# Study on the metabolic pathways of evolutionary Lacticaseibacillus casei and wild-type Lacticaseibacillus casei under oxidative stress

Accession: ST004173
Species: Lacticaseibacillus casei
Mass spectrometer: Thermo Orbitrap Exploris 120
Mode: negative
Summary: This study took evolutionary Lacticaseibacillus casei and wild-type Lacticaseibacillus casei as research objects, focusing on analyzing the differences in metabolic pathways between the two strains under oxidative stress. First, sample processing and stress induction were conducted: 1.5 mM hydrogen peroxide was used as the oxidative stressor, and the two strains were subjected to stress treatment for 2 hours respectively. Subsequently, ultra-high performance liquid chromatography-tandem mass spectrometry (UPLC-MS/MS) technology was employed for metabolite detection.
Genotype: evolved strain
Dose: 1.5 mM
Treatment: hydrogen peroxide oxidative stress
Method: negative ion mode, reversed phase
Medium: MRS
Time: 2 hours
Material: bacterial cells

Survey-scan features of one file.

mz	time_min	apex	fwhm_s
545.2384	3.39	1.3e6	2
826.3975	3.39	9.2e5	5
263.1405	3.39	8.9e5	2
678.2988	3.39	8.3e5	2
558.2781	3.39	5.7e5	3
378.2036	3.39	5.2e5	2
666.7970	3.39	4.4e5	2
636.3009	3.40	3.7e6	2
733.3173	3.40	2.6e6	3
592.2664	3.40	2.5e6	2
545.2834	3.40	2.3e6	2
189.0770	3.40	1.4e6	2
575.2835	3.40	5.8e5	2
537.3051	3.40	5.2e5	2
863.7825	3.40	5.2e5	5
772.3555	3.40	5.1e5	2
535.2889	3.40	4.7e5	2
497.2731	3.40	4.5e5	3
300.1931	3.40	3.2e6	2
887.4282	3.40	3.0e6	2
711.3334	3.40	1.2e6	2
401.2046	3.40	1.1e6	3
812.4436	3.40	7.5e5	2
303.1200	3.40	7.5e5	2
475.2573	3.40	5.6e5	2
739.3280	3.40	4.9e5	3
685.3531	3.40	4.9e5	3
181.0620	3.40	4.8e5	2
720.3044	3.41	2.3e6	2
358.1985	3.41	2.1e6	5
223.1090	3.41	1.0e6	2
843.8141	3.41	9.2e5	2
465.1991	3.41	8.6e5	2
374.1571	3.41	7.2e5	2
657.3229	3.41	6.9e5	2
669.3120	3.41	5.8e5	2
640.3318	3.41	3.6e6	2
769.3753	3.41	1.7e6	3
567.2789	3.41	1.0e6	2
631.3108	3.41	7.5e5	2
